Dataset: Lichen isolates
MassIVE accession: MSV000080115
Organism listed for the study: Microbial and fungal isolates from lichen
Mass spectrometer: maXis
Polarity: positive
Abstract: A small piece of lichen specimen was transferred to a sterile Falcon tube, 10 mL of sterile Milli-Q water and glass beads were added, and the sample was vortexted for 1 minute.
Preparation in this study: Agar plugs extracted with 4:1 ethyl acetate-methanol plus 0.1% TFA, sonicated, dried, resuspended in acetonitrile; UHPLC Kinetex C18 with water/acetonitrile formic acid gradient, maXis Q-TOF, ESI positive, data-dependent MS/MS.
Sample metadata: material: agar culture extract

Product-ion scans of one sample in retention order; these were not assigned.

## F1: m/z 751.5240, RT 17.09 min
#mz	Rel. Int.
120.9634	80
146.0000	66
176.9935	171
232.9876	62
246.1903	92
252.9692	104
273.1540	79
460.0497	66
483.3076	67
500.1621	64
613.7585	69
711.4325	97
713.5097	72
751.5161	999

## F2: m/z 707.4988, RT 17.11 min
#mz	Rel. Int.
95.0841	925
161.0153	758
173.0778	814
226.9630	851
227.9505	666
276.9263	999
313.1963	703
365.1640	777
554.3777	777
565.4863	795
566.5814	832
575.9288	685
637.0807	888
705.4771	870

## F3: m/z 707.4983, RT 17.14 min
#mz	Rel. Int.
165.8931	554
254.1542	445
302.1475	652
326.2745	413
337.2732	999
367.0797	608
427.3170	510
465.2634	423
519.1898	532
543.4061	500
553.1368	445
620.7746	445
698.0432	456
705.4297	445

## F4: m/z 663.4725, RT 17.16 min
#mz	Rel. Int.
123.0540	70
158.9512	73
167.9762	78
175.8752	85
216.9360	94
226.9565	232
286.0087	73
298.9148	70
407.1823	76
486.5946	75
499.9304	78
607.3650	75
661.4089	81
663.4634	999

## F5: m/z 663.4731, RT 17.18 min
#mz	Rel. Int.
90.9765	31
235.1314	33
385.3269	35
428.5158	32
451.9451	36
459.8066	31
478.8072	35
520.4885	37
551.3557	36
573.3250	33
596.9725	36
647.1384	33
661.4479	34
663.4642	999

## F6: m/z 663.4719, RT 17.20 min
#mz	Rel. Int.
215.1492	29
250.8914	30
265.9790	29
378.1032	24
456.8399	24
460.2733	22
463.3614	24
537.8784	22
585.5433	23
596.5464	23
616.9600	22
640.9478	23
649.8722	25
663.4653	999

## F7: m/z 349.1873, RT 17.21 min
#mz	Rel. Int.
123.1163	60
190.0610	52
213.9335	57
216.0646	94
254.1236	71
278.1147	59
306.1475	51
306.1823	66
313.0111	57
319.2712	76
334.2877	57
335.2983	76
347.2455	59
349.1828	999

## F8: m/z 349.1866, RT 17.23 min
#mz	Rel. Int.
131.0739	44
166.0808	53
211.0927	58
216.0727	40
225.0816	45
279.1973	53
288.1474	51
307.3043	41
307.9117	53
335.1824	42
335.7699	41
347.2635	93
349.1838	999

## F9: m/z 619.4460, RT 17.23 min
#mz	Rel. Int.
227.9633	32
274.3070	33
337.2671	32
344.1292	31
351.1614	30
438.3198	30
485.7224	38
498.2731	32
505.3576	35
517.3200	31
539.4158	29
551.0340	33
617.4692	45
619.4396	999

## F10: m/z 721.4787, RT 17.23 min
#mz	Rel. Int.
310.8278	78
359.1882	78
425.1897	68
437.1872	74
448.1532	84
541.3961	89
551.9174	70
570.9026	87
587.4318	76
588.2184	95
685.4351	76
710.3618	106
719.4404	76
721.4708	999

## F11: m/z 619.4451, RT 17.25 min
#mz	Rel. Int.
313.1969	643
339.8886	694
340.3621	812
440.2924	643
442.3370	660
482.3851	694
484.8888	694
502.6091	728
563.2239	847
592.0131	812
603.3502	660
606.5125	796
615.5699	660
617.4244	999

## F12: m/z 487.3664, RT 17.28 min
#mz	Rel. Int.
145.1333	80
246.1281	74
263.0006	65
311.2698	72
317.9205	65
320.3027	74
357.3473	69
359.8711	63
371.8626	74
377.2630	67
436.8748	74
482.5602	63
485.3256	74
487.3622	999

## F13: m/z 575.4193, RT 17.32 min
#mz	Rel. Int.
233.2824	12
277.1718	11
279.8257	14
286.0290	12
295.1793	12
493.0213	11
497.7435	11
526.4077	14
531.1309	15
540.3165	19
542.9150	11
568.0565	12
573.3912	13
575.4120	999

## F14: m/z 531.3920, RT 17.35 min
#mz	Rel. Int.
189.0215	21
224.1054	23
259.2465	24
274.1148	21
363.4506	24
464.1347	23
479.0500	21
501.4127	21
515.1068	20
526.6392	21
528.3859	20
529.0587	23
529.3288	21
531.3842	999

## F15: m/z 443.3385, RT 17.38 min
#mz	Rel. Int.
115.0805	345
301.1006	353
306.8938	242
314.0674	294
315.1617	345
329.2476	301
331.3999	257
351.9258	301
359.2027	294
359.2631	257
398.9035	257
440.1335	338
441.1320	279
441.2942	999

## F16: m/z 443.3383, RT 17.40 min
#mz	Rel. Int.
107.0134	281
226.9485	241
273.3286	276
289.8863	218
309.0370	241
309.1210	281
329.2587	316
340.2961	224
348.9789	235
358.1551	247
376.1812	287
422.2764	235
422.7305	241
441.2918	999

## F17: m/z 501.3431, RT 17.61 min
#mz	Rel. Int.
197.9667	88
202.1499	93
209.9115	93
226.8826	93
226.9489	183
248.1306	86
250.7994	95
289.1548	92
300.2898	105
337.2557	103
486.3934	90
499.2106	90
499.3663	119
501.3377	999

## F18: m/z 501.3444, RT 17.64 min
#mz	Rel. Int.
121.1058	390
158.9613	504
215.0845	523
221.0743	428
226.9596	999
264.9246	514
274.1124	504
320.8695	514
358.1401	381
362.9320	580
369.2191	400
397.4781	400
455.3547	362
499.3738	723

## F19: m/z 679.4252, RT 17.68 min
#mz	Rel. Int.
158.9681	51
205.0669	58
217.1096	59
228.9534	55
239.1686	57
343.2220	53
381.1201	53
537.4951	80
538.4959	74
542.9586	53
640.6908	52
663.8845	54
677.4402	57
679.4199	999

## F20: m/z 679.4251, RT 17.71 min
#mz	Rel. Int.
129.9870	37
150.0904	38
226.9488	48
371.2376	32
466.9321	35
538.4952	45
546.1533	32
549.3115	37
596.9922	36
644.0799	38
677.3915	40
677.4506	65
677.6051	35
679.4171	999

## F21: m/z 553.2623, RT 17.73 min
#mz	Rel. Int.
173.0805	56
229.1392	58
257.1137	59
276.1289	56
356.1497	55
386.7616	60
419.1842	81
420.2128	59
471.9675	59
515.9976	65
551.1493	60
551.3292	56
551.4811	59
553.2554	999

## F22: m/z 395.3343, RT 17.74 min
#mz	Rel. Int.
131.0029	93
143.0949	101
183.1228	97
204.9322	103
256.1827	89
259.2308	87
269.2174	119
271.2078	113
281.9303	91
285.2585	89
377.3195	243
379.3048	123
393.2053	999
395.3297	194

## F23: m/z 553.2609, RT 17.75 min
#mz	Rel. Int.
96.1077	59
265.9290	51
289.1306	48
372.4028	48
419.1780	74
420.1918	49
527.9926	50
528.2899	48
534.0236	49
550.6095	55
551.3636	46
551.4420	54
551.6439	47
553.2552	999

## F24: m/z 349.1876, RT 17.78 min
#mz	Rel. Int.
107.9871	62
173.0752	47
192.9991	68
199.0626	57
207.0258	54
259.2787	52
295.9522	58
301.1070	50
307.2609	41
336.1665	49
347.2216	64
349.1827	999

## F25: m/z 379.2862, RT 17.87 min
#mz	Rel. Int.
175.0393	76
183.1196	76
198.1539	77
240.2460	87
240.9098	68
251.1757	86
253.9988	73
254.1891	70
282.1407	76
309.2043	71
343.0657	71
362.2036	80
377.3206	126
379.2818	999

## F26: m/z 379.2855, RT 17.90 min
#mz	Rel. Int.
192.8942	51
213.0370	85
284.2477	55
309.1310	48
318.2075	48
337.1655	48
338.1695	68
339.1620	48
339.2500	50
340.1635	65
350.1580	66
360.7809	65
376.3158	62
379.2809	999

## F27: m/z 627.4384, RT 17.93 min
#mz	Rel. Int.
71.0794	70
126.8721	91
237.2422	80
269.3390	73
300.1830	75
311.2770	144
312.2975	138
325.2108	999
326.2135	308
345.2401	100
624.6330	168
625.3861	68
625.4699	80
627.4326	918

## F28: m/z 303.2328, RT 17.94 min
#mz	Rel. Int.
79.9570	32
116.8380	21
148.1216	19
172.2204	23
200.1287	19
206.9318	21
219.1819	21
257.2290	19
275.3361	19
277.8318	22
282.2415	20
287.1549	19
301.1417	85
303.2283	999

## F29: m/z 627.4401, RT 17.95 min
#mz	Rel. Int.
157.0001	90
313.3096	80
324.8351	79
325.2109	999
326.2144	123
340.3495	108
357.1952	80
465.2789	79
471.8731	90
576.9240	90
607.4883	90
625.3690	120
625.4026	121
627.4345	794

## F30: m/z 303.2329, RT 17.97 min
#mz	Rel. Int.
82.0887	90
148.1723	99
159.9564	122
201.9345	108
205.0690	108
212.9237	101
214.9906	99
219.9892	110
225.0870	115
245.0765	113
265.2384	92
277.7817	90
301.1478	223
303.2307	999

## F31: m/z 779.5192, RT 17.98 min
#mz	Rel. Int.
147.1106	91
184.0697	231
196.9846	100
286.0692	83
289.1407	91
323.2510	94
325.1647	104
354.9450	98
393.3337	104
455.2891	92
619.0900	87
677.4633	87
777.4752	98
779.5129	999

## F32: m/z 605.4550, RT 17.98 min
#mz	Rel. Int.
105.1315	21
165.1097	22
173.0758	102
175.1684	27
268.2549	21
289.2254	24
305.0457	23
308.3686	22
315.1509	22
325.2113	999
326.2130	318
327.2180	64
579.0189	23
603.4111	98

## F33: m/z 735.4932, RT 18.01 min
#mz	Rel. Int.
109.0969	96
226.9458	133
252.8906	86
415.1579	80
423.1689	87
430.9073	101
439.2997	96
455.2919	107
584.3632	98
591.4957	169
732.5163	83
733.4600	87
733.5126	118
735.4892	999

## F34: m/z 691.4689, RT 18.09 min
#mz	Rel. Int.
158.9602	69
175.1295	74
215.1519	69
226.9535	131
298.0045	85
426.7799	72
458.3748	74
606.3864	78
617.5035	85
619.2258	89
649.0197	80
650.9631	72
671.5317	77
691.4592	999

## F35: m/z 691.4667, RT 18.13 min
#mz	Rel. Int.
129.9822	69
137.0674	71
217.0972	74
226.9508	77
237.9782	77
238.1471	71
253.1371	75
333.9411	66
540.8859	71
587.1126	63
680.7472	69
687.4568	75
688.4891	75
691.4594	999

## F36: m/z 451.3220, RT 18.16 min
#mz	Rel. Int.
213.9826	80
260.0523	85
332.3503	69
366.3641	74
373.3495	100
375.2940	100
377.2515	70
381.2942	78
436.3218	69
448.3537	69
448.4742	80
449.1488	80
449.2103	128
451.3154	999

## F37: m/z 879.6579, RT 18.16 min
#mz	Rel. Int.
164.0836	64
217.1094	79
230.0112	73
278.3465	91
315.1657	72
399.7432	77
451.3165	999
452.3203	325
452.9742	72
453.3204	80
455.3138	225
469.3194	79
610.2537	68
879.6469	269

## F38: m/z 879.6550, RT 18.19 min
#mz	Rel. Int.
197.9833	22
229.2900	22
266.7025	22
309.7229	23
352.7178	25
373.9915	24
380.2917	22
451.3174	999
452.3197	377
453.3200	82
455.3094	40
456.3163	26
469.3209	35
470.3248	28

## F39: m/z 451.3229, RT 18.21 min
#mz	Rel. Int.
157.1021	56
217.0557	60
249.1646	67
251.1823	88
284.2507	55
287.2248	59
305.0570	65
354.1278	59
372.1649	53
375.3035	188
376.3134	106
393.3134	60
449.2170	80
451.3165	999

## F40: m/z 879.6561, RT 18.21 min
#mz	Rel. Int.
177.8947	16
205.0061	17
357.1568	20
371.4204	15
451.3166	999
452.3192	289
453.3173	67
453.7484	16
454.3233	24
455.3083	63
456.3238	26
469.3187	23
608.3065	16
879.6465	101

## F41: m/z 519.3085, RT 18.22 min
#mz	Rel. Int.
123.0163	82
213.0891	96
260.1126	77
337.2769	82
451.0772	77
451.3188	999
452.3170	240
452.9263	89
469.3247	111
473.8846	77
504.4436	75
515.3567	85
517.3092	96
517.3638	124

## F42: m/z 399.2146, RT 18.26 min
#mz	Rel. Int.
129.9944	46
207.2095	47
208.2020	44
258.9780	63
265.9555	48
284.7514	58
307.7820	60
329.2007	45
342.4250	52
352.7888	47
362.9355	44
370.1295	47
397.3240	100
399.2117	999

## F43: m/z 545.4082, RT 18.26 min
#mz	Rel. Int.
171.1485	688
208.0005	933
230.9416	704
232.9846	720
237.1131	884
250.0496	753
286.0863	704
302.9222	737
304.1995	999
306.8992	917
329.3235	753
333.1886	818
482.2057	720
487.0269	720

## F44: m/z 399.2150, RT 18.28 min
#mz	Rel. Int.
125.1295	67
143.0429	65
180.0707	70
197.9780	81
212.2655	97
332.8114	66
333.8252	59
338.1739	66
351.9338	59
373.3419	60
396.7407	60
397.1470	67
397.3149	87
399.2125	999

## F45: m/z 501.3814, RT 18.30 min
#mz	Rel. Int.
147.1258	67
155.0541	63
160.0428	63
183.0506	83
220.1586	66
226.9493	111
227.9548	68
233.1861	63
256.1361	86
296.9854	63
374.6938	86
387.2411	88
425.3384	68
501.3769	999

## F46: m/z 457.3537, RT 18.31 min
#mz	Rel. Int.
142.8957	69
156.1365	72
173.0735	66
235.0590	61
355.2618	70
358.8760	90
384.8127	103
393.2291	88
413.2509	67
426.0653	73
438.4250	61
454.7690	61
455.3108	393
457.3471	999

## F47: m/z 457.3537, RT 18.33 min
#mz	Rel. Int.
160.0274	56
195.0068	55
218.1840	47
252.1864	57
282.1550	61
290.8939	48
329.2627	53
357.3311	64
390.0340	56
400.9223	64
438.4378	48
455.3205	105
455.4093	60
457.3492	999

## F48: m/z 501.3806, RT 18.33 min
#mz	Rel. Int.
129.9892	96
213.0927	70
226.9487	206
281.1763	87
331.1760	72
365.0360	89
389.8596	72
390.8677	72
416.9767	72
435.1090	78
445.2470	85
499.2895	87
499.3778	210
501.3735	999

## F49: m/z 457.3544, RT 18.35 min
#mz	Rel. Int.
155.0040	52
173.0781	39
184.8923	96
226.9514	39
228.1463	46
367.3015	42
386.1673	42
387.2045	46
399.3252	52
414.1319	40
439.4225	61
443.6984	43
455.3090	228
457.3490	999

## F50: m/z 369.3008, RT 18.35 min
#mz	Rel. Int.
106.0868	53
139.1092	61
170.9897	45
193.1958	55
266.7806	45
298.0417	73
300.9763	70
324.3258	63
326.1421	50
327.1744	45
329.2297	78
367.2023	51
367.2403	48
369.2966	999

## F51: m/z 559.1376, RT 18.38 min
#mz	Rel. Int.
184.8827	52
235.1709	46
282.8702	49
307.0280	53
309.0331	59
373.3258	49
374.1068	51
443.0066	48
447.8161	49
471.0515	49
508.4349	49
555.8461	59
556.3530	56
559.1313	999

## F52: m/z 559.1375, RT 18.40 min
#mz	Rel. Int.
197.2334	31
352.8985	45
389.3298	27
418.8637	32
421.8957	35
489.8490	26
497.3040	26
532.3700	26
555.8334	26
556.3015	27
556.3499	38
556.4532	26
556.9683	31
559.1307	999

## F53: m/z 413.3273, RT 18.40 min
#mz	Rel. Int.
184.1231	599
217.1645	566
227.1462	599
251.1818	633
287.1990	832
295.2340	655
326.2389	633
349.1769	755
366.1768	577
371.1662	755
393.3146	899
395.3101	999
411.2709	766
411.3185	821

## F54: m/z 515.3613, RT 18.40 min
#mz	Rel. Int.
122.0933	54
190.0521	58
204.0756	56
208.0928	51
226.9586	56
319.0247	48
334.8690	62
343.1250	53
449.3763	47
451.3256	135
470.3521	53
490.0208	52
496.4123	49
515.3575	999

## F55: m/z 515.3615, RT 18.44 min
#mz	Rel. Int.
168.1078	749
172.0583	571
217.1117	618
257.1171	583
361.9237	547
381.7990	559
407.9820	571
451.3190	796
455.3021	892
484.3363	547
494.9810	642
511.8425	595
512.8290	583
513.4072	999

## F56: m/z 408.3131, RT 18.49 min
#mz	Rel. Int.
164.1016	93
206.1477	162
220.1660	177
221.1754	999
222.1803	155
236.1615	185
248.1667	222
250.1787	967
251.1816	136
266.1700	566
267.1715	174
304.8916	108
344.9018	91
406.2913	315

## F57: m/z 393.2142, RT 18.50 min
#mz	Rel. Int.
180.0656	49
216.8076	51
243.9478	53
268.2039	48
309.0657	45
329.2487	62
330.1403	51
348.1325	47
371.6715	45
375.3082	66
391.1964	81
391.3128	80
391.3878	45
393.2090	999

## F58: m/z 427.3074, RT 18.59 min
#mz	Rel. Int.
119.0554	60
191.9912	68
226.9513	174
232.9752	67
313.2068	53
321.0610	59
331.6567	58
357.1531	68
362.9273	58
367.3313	61
385.1777	92
421.6663	58
424.3065	56
427.3031	999

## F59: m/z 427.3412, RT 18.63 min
#mz	Rel. Int.
152.9762	71
226.9488	202
253.8754	73
259.3047	78
295.2443	73
304.8593	76
322.7791	100
359.8669	75
382.2814	76
424.2250	75
424.3767	93
424.7704	78
425.2905	144
427.3391	999

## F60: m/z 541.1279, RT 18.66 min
#mz	Rel. Int.
87.0391	656
133.0842	899
142.9379	699
158.9613	999
162.1033	628
265.9716	656
303.0445	713
401.2682	713
441.2936	642
442.3283	942
489.8975	699
497.2463	671
511.3428	842
538.0242	656

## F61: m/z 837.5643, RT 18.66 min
#mz	Rel. Int.
173.0742	103
175.1343	105
226.9470	277
229.0459	113
437.3236	105
448.8613	88
553.3854	94
560.6239	133
651.1745	88
669.0306	86
700.5491	109
834.6364	88
835.5854	88
837.5523	999

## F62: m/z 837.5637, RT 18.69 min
#mz	Rel. Int.
80.9979	460
173.0761	999
261.1284	365
266.1406	443
306.9690	374
325.8761	521
371.1526	374
421.3434	443
427.3547	573
455.3128	808
580.2607	452
666.8552	452
769.0049	460
774.1131	391

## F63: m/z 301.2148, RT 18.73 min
#mz	Rel. Int.
88.0280	41
131.0966	34
140.9889	37
150.0952	34
151.8658	38
184.8885	39
188.2404	34
192.9499	40
211.9403	34
253.1026	37
258.2539	102
273.1117	40
283.1698	38
301.2109	999

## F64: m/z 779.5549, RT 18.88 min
#mz	Rel. Int.
129.9846	81
158.9616	73
184.0794	84
243.9319	91
315.1870	70
327.2325	87
336.9525	81
337.2778	70
349.1019	72
397.6808	78
441.3142	82
576.9122	69
776.5858	107
779.5474	999

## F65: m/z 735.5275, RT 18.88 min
#mz	Rel. Int.
132.9903	80
218.1133	77
226.9540	105
237.2146	62
327.2257	127
330.7993	69
386.4612	59
441.2833	83
445.7094	63
463.1892	117
481.3283	67
732.9777	59
733.5266	62
735.5187	999

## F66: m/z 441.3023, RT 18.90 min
#mz	Rel. Int.
109.1051	56
189.1562	48
242.1847	63
254.8533	58
305.1551	48
321.3186	57
348.9045	47
349.1053	46
371.1512	48
372.9649	55
421.3591	46
438.4085	71
439.4229	52
441.2968	999

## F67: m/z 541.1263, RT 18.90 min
#mz	Rel. Int.
104.0204	47
149.0679	57
176.8163	45
217.0915	46
239.1003	51
278.9610	52
291.8857	45
345.9034	49
403.6723	48
441.2910	159
442.2971	81
459.2991	47
539.1935	50
541.1208	999

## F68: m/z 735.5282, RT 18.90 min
#mz	Rel. Int.
98.9857	78
173.0821	74
220.0250	65
265.2486	74
327.2269	69
328.2339	67
618.0119	61
667.1639	78
713.5263	62
731.6737	61
732.5585	103
732.7108	88
734.0067	66
735.5201	999

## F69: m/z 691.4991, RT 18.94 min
#mz	Rel. Int.
217.1006	53
250.8527	57
295.1501	54
327.2254	141
408.2071	52
412.2221	60
480.3105	53
540.9180	71
543.8799	65
545.3058	73
643.0080	55
689.4999	104
689.6157	70
691.4919	999

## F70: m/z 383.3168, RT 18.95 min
#mz	Rel. Int.
130.9991	84
156.9905	93
170.7969	81
174.0164	83
201.0190	116
209.0890	104
243.1080	89
259.8687	98
327.2268	96
338.0081	83
340.2145	86
341.1748	281
359.1825	94
383.3112	999

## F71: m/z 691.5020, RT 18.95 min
#mz	Rel. Int.
217.0982	33
253.0638	42
309.2322	31
327.2169	46
435.8052	31
441.3237	31
447.1083	41
450.9927	31
455.2718	33
462.3680	39
677.8151	39
689.4451	42
689.5089	38
691.4926	999

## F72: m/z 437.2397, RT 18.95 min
#mz	Rel. Int.
99.0607	111
159.8556	108
178.9874	111
181.0355	137
234.1157	116
267.8149	111
357.3583	271
358.3533	222
365.2895	116
371.1596	114
375.1658	111
387.7679	134
435.2062	119
437.2359	999

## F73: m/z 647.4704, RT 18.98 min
#mz	Rel. Int.
217.1046	54
301.7285	58
347.1469	54
361.1696	55
413.9807	62
467.1534	54
577.4810	79
629.5617	66
643.5148	63
644.4202	70
644.5312	86
645.4073	106
645.4945	85
647.4655	999

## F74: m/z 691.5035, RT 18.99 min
#mz	Rel. Int.
199.1384	37
217.0925	36
265.9680	37
376.0877	37
463.1878	35
480.0657	36
649.0879	36
667.7948	39
671.4670	36
674.6890	40
689.1511	36
689.5308	45
689.6099	46
691.4959	999

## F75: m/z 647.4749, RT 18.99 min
#mz	Rel. Int.
158.9661	999
217.1004	666
260.8835	495
346.2321	495
397.3660	457
531.1898	437
557.8557	542
577.4821	495
579.1861	485
613.8661	485
643.5341	523
644.5457	542
644.5822	837
644.9568	600

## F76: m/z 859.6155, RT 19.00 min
#mz	Rel. Int.
173.0726	90
226.9592	157
279.1765	80
315.1553	142
337.1355	80
395.2028	75
401.9297	77
441.2936	999
442.3010	251
444.3165	77
600.4046	94
683.1056	80
857.1866	84
857.5197	79

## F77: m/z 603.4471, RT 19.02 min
#mz	Rel. Int.
134.8491	79
135.0063	74
173.0778	172
185.8940	83
211.0003	74
265.9739	74
315.1432	88
415.8356	79
433.8604	83
498.9221	80
549.4236	71
585.5571	72
601.3318	74
603.4401	999

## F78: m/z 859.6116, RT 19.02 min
#mz	Rel. Int.
158.9667	76
178.9827	79
226.9572	96
316.1512	82
419.1458	79
441.2492	118
441.2982	999
442.2976	522
443.3088	140
451.3115	79
488.3141	77
501.3034	80
541.2111	76
669.4545	76

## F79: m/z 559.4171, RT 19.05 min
#mz	Rel. Int.
159.8863	75
218.1073	73
222.1855	82
368.2942	73
408.2359	77
411.3100	94
413.7152	85
475.0825	75
517.9355	78
524.2690	89
557.1006	301
557.2321	90
557.4008	78
559.4139	999

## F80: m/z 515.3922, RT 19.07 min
#mz	Rel. Int.
76.9706	97
226.9486	111
243.9426	77
305.1550	75
339.0338	77
351.8812	91
377.1468	77
401.9066	86
415.0316	75
453.7706	82
457.6880	92
471.3631	80
511.8384	92
515.3906	999

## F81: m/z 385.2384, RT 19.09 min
#mz	Rel. Int.
252.9667	48
287.1247	63
287.7963	54
325.2197	48
325.3238	67
337.2635	55
339.3428	48
362.3999	67
372.2086	47
383.2365	59
383.3146	999
385.2367	625

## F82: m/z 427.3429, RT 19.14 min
#mz	Rel. Int.
129.9861	30
141.0761	39
144.8910	31
151.0449	36
223.0107	30
226.9506	75
296.7132	31
311.2870	33
353.3272	31
357.1572	33
383.1847	46
391.2368	34
422.1614	31
427.3376	999

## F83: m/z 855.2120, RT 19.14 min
#mz	Rel. Int.
154.8379	98
158.9663	72
184.8882	90
189.1422	79
226.9510	250
304.9659	76
426.8156	79
441.2967	999
442.3027	243
448.4060	81
838.7526	87
851.7662	86
853.5449	106
855.2043	266

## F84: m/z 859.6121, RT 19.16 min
#mz	Rel. Int.
158.9611	42
190.0142	47
226.9520	50
235.8496	43
301.2186	54
327.0491	44
441.0202	42
441.2965	999
441.7812	42
442.3004	258
443.3084	99
856.2071	132
857.2095	104
859.6086	71

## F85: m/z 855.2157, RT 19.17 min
#mz	Rel. Int.
158.9664	58
170.0207	61
190.8739	68
205.0724	70
226.9518	217
228.9531	58
441.2334	65
441.2949	999
442.3004	287
443.3184	93
445.2728	81
651.8772	68
853.5529	82
855.2080	311

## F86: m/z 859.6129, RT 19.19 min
#mz	Rel. Int.
95.8995	49
226.9573	68
265.7583	47
315.1551	66
371.0425	51
385.2342	61
395.9964	56
441.2978	999
442.3009	354
443.3069	74
855.2095	107
856.2001	127
857.2130	155
859.6069	68

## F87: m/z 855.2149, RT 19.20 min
#mz	Rel. Int.
226.9524	40
232.9884	45
315.1637	65
434.3028	33
438.3746	50
441.2982	999
441.9406	37
442.2988	281
442.4010	32
443.2990	110
640.1770	33
851.6415	32
853.5541	43
855.2072	129

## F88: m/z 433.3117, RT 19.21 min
#mz	Rel. Int.
158.9606	131
191.2257	88
226.9492	599
227.9506	72
228.0141	77
239.1218	78
252.8807	78
255.8837	77
299.1422	74
307.1957	77
311.2961	131
316.0564	74
431.2987	99
433.3066	999

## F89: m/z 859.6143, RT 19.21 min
#mz	Rel. Int.
86.9055	46
169.9840	42
226.9784	45
362.9356	76
441.2966	999
442.3001	311
443.3008	105
447.3481	61
449.2792	40
451.3217	42
641.5356	42
855.2181	94
856.2050	240
857.1996	199

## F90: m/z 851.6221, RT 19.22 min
#mz	Rel. Int.
158.9621	67
226.9529	158
247.9925	43
265.9556	50
315.1580	57
358.9276	43
378.8959	46
430.9282	42
433.3025	66
441.2953	999
442.3022	340
443.3030	104
628.3959	49
849.7641	43

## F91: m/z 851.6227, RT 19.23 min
#mz	Rel. Int.
134.9988	53
189.1666	45
218.9246	52
226.9497	109
247.8226	45
433.2996	81
435.3123	48
441.2953	999
442.3004	577
443.2946	83
579.1092	49
733.7619	45
758.4864	45
832.5490	51
